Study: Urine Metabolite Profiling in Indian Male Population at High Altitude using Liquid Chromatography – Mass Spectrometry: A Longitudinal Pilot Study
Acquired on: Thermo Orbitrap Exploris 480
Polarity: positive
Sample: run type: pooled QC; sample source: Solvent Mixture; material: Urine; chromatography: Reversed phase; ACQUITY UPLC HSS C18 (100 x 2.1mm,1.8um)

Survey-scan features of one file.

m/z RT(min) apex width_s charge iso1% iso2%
110.0601 2.24 1.2e7 4 - - -
146.0636 2.24 2.2e6 5 - - -
129.0548 2.26 1.1e7 6 1 7 -
510.2088 2.27 8.0e6 6 1 27 -
124.0758 2.27 4.1e6 7 - - -
389.1551 2.27 3.9e6 12 - - -
201.1236 2.27 3.0e6 7 - - -
123.0918 2.27 2.5e6 7 - - -
110.0601 2.29 1.9e7 4 1 6 -
121.0721 2.29 1.2e7 9 - - -
672.2250 2.29 7.5e6 10 1 30 9
108.0445 2.29 3.0e6 12 - - -
479.1668 2.29 2.7e6 9 1 29 -
366.0591 2.31 1.2e7 13 1 18 11
677.1809 2.31 8.7e6 11 1 32 9
271.2020 2.31 5.4e6 7 1 16 -
252.0903 2.31 3.5e6 11 1 13 -
520.1933 2.31 2.7e6 7 1 21 -
579.1860 2.31 2.1e6 8 - - -
373.1612 2.32 1.2e7 9 1 20 -
193.0974 2.32 7.1e6 10 - - -
149.0235 2.32 2.9e6 54 - - -
226.3722 2.32 2.3e6 14 - - -
313.1762 2.34 8.3e6 8 1 15 -
128.0456 2.34 5.5e6 32 - - -
224.0669 2.34 5.4e6 6 - - -
110.0602 2.35 1.4e7 7 - - -
254.1503 2.35 9.0e6 8 1 13 -
299.1605 2.35 2.1e6 11 - - -
276.1445 2.35 2.0e6 12 - - -
572.2456 2.37 5.9e6 10 1 30 -
105.0336 2.37 4.6e6 77 - - -
320.1707 2.37 2.6e6 8 - - -
293.1135 2.39 3.0e6 7 1 18 -
334.1613 2.40 2.4e6 11 - - -
180.0659 2.42 7.3e6 6 - - -
454.1828 2.42 4.9e6 9 1 25 -
302.2078 2.42 3.5e6 11 - - -
105.0369 2.42 3.3e6 8 - - -
260.1496 2.42 2.4e6 10 - - -
548.1882 2.42 2.2e6 7 1 24 -
153.0661 2.43 9.6e6 17 - - -
204.0658 2.43 2.9e6 8 - - -
581.2572 2.43 2.9e6 6 1 32 -
121.0721 2.45 9.5e6 14 1 4 -
245.0958 2.45 7.3e6 7 1 11 4
198.1604 2.45 4.9e6 7 1 11 -
612.1789 2.45 4.5e6 6 1 29 -
238.1077 2.45 2.2e6 8 - - -
115.0696 2.47 7.7e6 50 - - -
410.1678 2.47 4.3e6 12 - - -
159.0766 2.47 3.0e6 14 - - -
285.0834 2.48 1.3e7 7 1 11 -
222.0797 2.48 6.7e6 3 - - -
215.1393 2.48 2.4e6 35 1 16 -
241.1186 2.48 2.1e6 10 - - -
267.1707 2.50 8.0e6 8 1 16 -
190.1076 2.50 5.1e6 10 1 8 8
172.0970 2.52 5.0e6 7 1 11 -
177.1025 2.52 2.6e6 8 - - -
314.1715 2.53 3.4e6 7 1 19 -
209.0923 2.55 7.2e6 4 - - -
266.0697 2.55 3.2e6 8 1 11 -
320.0916 2.55 2.3e6 10 1 22 -
283.1405 2.56 1.5e7 10 1 12 -
244.0618 2.56 8.3e6 7 1 10 4
301.1398 2.56 3.9e6 8 1 12 -
230.1026 2.56 2.6e6 15 - - -
112.0394 2.56 2.3e6 8 - - -
199.1080 2.58 6.4e6 5 - - -
173.1650 2.58 2.3e6 7 - - -
180.0691 2.58 2.3e6 5 - - -
171.0879 2.60 1.1e7 7 1 6 -
192.0658 2.60 8.8e6 4 1 12 -
199.0829 2.60 7.0e6 7 1 8 4
146.0602 2.60 3.1e6 14 - - -
114.0551 2.60 2.5e6 20 - - -
303.0715 2.61 4.3e6 10 1 17 -
190.1440 2.61 2.8e6 8 - - -
311.1276 2.61 2.4e6 7 - - -
181.0644 2.61 2.3e6 6 1 12 -
285.1449 2.63 4.5e6 7 1 15 -
199.1080 2.65 1.2e7 5 1 10 3
101.0791 2.65 5.6e6 9 - - -
154.0501 2.65 5.3e6 10 1 8 -
166.0864 2.65 4.3e6 4 - - -
330.0824 2.65 2.4e6 9 1 27 -
136.0395 2.65 2.3e6 9 - - -
282.1201 2.66 4.4e6 7 1 13 -
168.0657 2.66 2.5e6 5 - - -
297.1085 2.68 1.9e7 13 - - -
180.0658 2.68 7.9e6 11 - - -
181.0974 2.68 2.1e6 12 - - -
121.0721 2.69 8.9e6 13 - - -
198.0876 2.69 6.1e6 8 - - -
595.2226 2.69 4.5e6 6 1 30 -
320.0974 2.69 3.4e6 8 1 17 -
261.0908 2.69 3.0e6 7 - - -
318.1552 2.69 2.2e6 15 - - -
411.1743 2.69 2.2e6 7 - - -
173.1287 2.73 1.7e7 8 1 9 -
167.0898 2.73 1.1e7 4 - - -
277.0856 2.74 4.7e6 8 1 8 -
249.0907 2.74 4.3e6 9 - - -
204.0869 2.74 2.9e6 11 - - -
301.1762 2.74 2.4e6 10 1 23 -
114.0641 2.74 2.2e6 16 - - -
180.0657 2.76 7.1e6 6 - - -
300.0574 2.77 8.0e6 7 1 12 9
153.0661 2.77 7.8e6 16 - - -
248.0227 2.79 1.7e7 8 1 9 4
168.0657 2.79 1.4e7 9 1 8 -
465.1367 2.79 1.3e7 6 1 24 7
578.1808 2.79 9.1e6 7 1 28 5
413.1020 2.79 8.4e6 6 1 18 5
220.0641 2.79 5.9e6 10 - - -
149.0599 2.79 5.3e6 11 - - -
103.0543 2.79 3.5e6 10 1 10 -
265.0492 2.79 2.5e6 8 - - -
127.0503 2.79 2.2e6 8 - - -
262.0925 2.81 3.6e6 13 - - -
292.1031 2.82 3.7e6 10 1 11 -
131.0493 2.82 3.5e6 10 1 13 -
149.0235 2.82 2.2e6 15 - - -
166.0902 2.82 2.1e6 9 - - -
146.0814 2.84 5.9e6 82 - - -
166.0910 2.84 2.6e6 10 - - -
245.1499 2.86 1.8e7 21 1 11 -
121.0721 2.86 8.5e6 9 - - -
180.0658 2.86 8.0e6 10 - - -
105.0336 2.86 5.3e6 24 - - -
558.2398 2.86 3.9e6 7 1 26 -
272.1244 2.86 2.9e6 9 1 11 -
160.0970 2.87 4.6e6 8 1 8 -
200.0556 2.87 3.4e6 9 1 12 -
182.0450 2.87 2.1e6 9 - - -
254.1391 2.89 1.1e7 8 1 15 -
130.0500 2.89 8.7e6 13 - - -
169.0610 2.89 4.4e6 7 - - -
170.0926 2.89 2.7e6 69 - - -
738.2178 2.89 2.3e6 5 1 37 -
140.0344 2.89 2.1e6 12 - - -
211.1080 2.92 1.4e7 14 1 11 -
169.0974 2.92 1.2e7 9 1 9 -
264.0904 2.92 4.1e6 9 1 14 -
338.0876 2.92 3.8e6 10 1 14 -
361.0706 2.94 7.2e6 9 1 16 5
324.1018 2.94 3.7e6 10 1 14 -
276.1445 2.95 2.0e7 8 1 12 -
127.0755 2.95 6.9e6 8 1 7 -
152.0344 2.95 5.5e6 4 - - -
136.0395 2.95 3.3e6 7 - - -
210.0764 2.95 2.9e6 9 - - -
154.0501 2.97 4.5e6 9 1 7 -
145.0861 2.97 3.5e6 8 - - -
182.0926 2.97 2.4e6 17 - - -
185.0787 2.97 2.2e6 8 - - -
242.1139 2.97 2.0e6 9 - - -
105.0336 2.98 4.8e6 8 - - -
302.1602 2.98 4.2e6 12 1 15 -
124.0394 3.00 1.2e7 7 1 7 -
152.0344 3.00 1.2e7 9 1 8 -
153.0661 3.00 7.8e6 54 - - -
389.1325 3.00 3.2e6 11 1 15 -
733.2933 3.00 2.5e6 10 1 38 -
113.0598 3.00 2.4e6 9 - - -
192.0270 3.02 3.4e6 7 1 11 -
649.2469 3.05 9.7e6 6 1 28 7
199.1080 3.07 1.5e7 8 1 11 3
396.1633 3.07 1.3e7 8 1 15 2
121.0721 3.07 8.0e6 12 - - -
383.1316 3.07 2.0e6 8 - - -
283.1656 3.08 1.4e7 15 1 15 -
305.0861 3.08 5.0e6 8 1 11 -
209.0924 3.08 4.9e6 9 1 12 -
152.0569 3.10 6.1e6 8 1 6 -
298.1151 3.10 3.9e6 8 1 13 -
152.0587 3.10 2.6e6 7 1 15 -
261.0907 3.11 3.2e6 9 - - -
129.0548 3.13 3.6e6 5 - - -
184.1083 3.13 2.6e6 7 - - -
180.0658 3.15 7.0e6 8 - - -
436.1869 3.15 2.8e6 9 1 16 -
127.0391 3.16 1.0e7 6 1 8 -
115.0698 3.16 6.1e6 6 - - -
125.0710 3.16 4.8e6 4 1 8 -
213.0985 3.16 4.0e6 8 1 9 -
209.0117 3.16 2.6e6 7 - - -
185.1035 3.16 2.3e6 7 - - -
128.0456 3.18 4.2e6 129 - - -
212.0556 3.18 3.4e6 9 - - -
553.1719 3.18 2.6e6 9 1 25 -
263.1394 3.18 2.2e6 7 - - -
256.1183 3.20 1.7e7 9 1 15 -
262.1653 3.20 2.4e6 19 1 16 -
325.0534 3.21 4.6e6 12 1 12 -
217.1186 3.23 1.9e7 8 1 10 -
541.1429 3.23 1.2e7 7 1 25 11
208.0430 3.23 1.1e7 8 1 11 5
573.1391 3.23 8.0e6 8 1 25 -
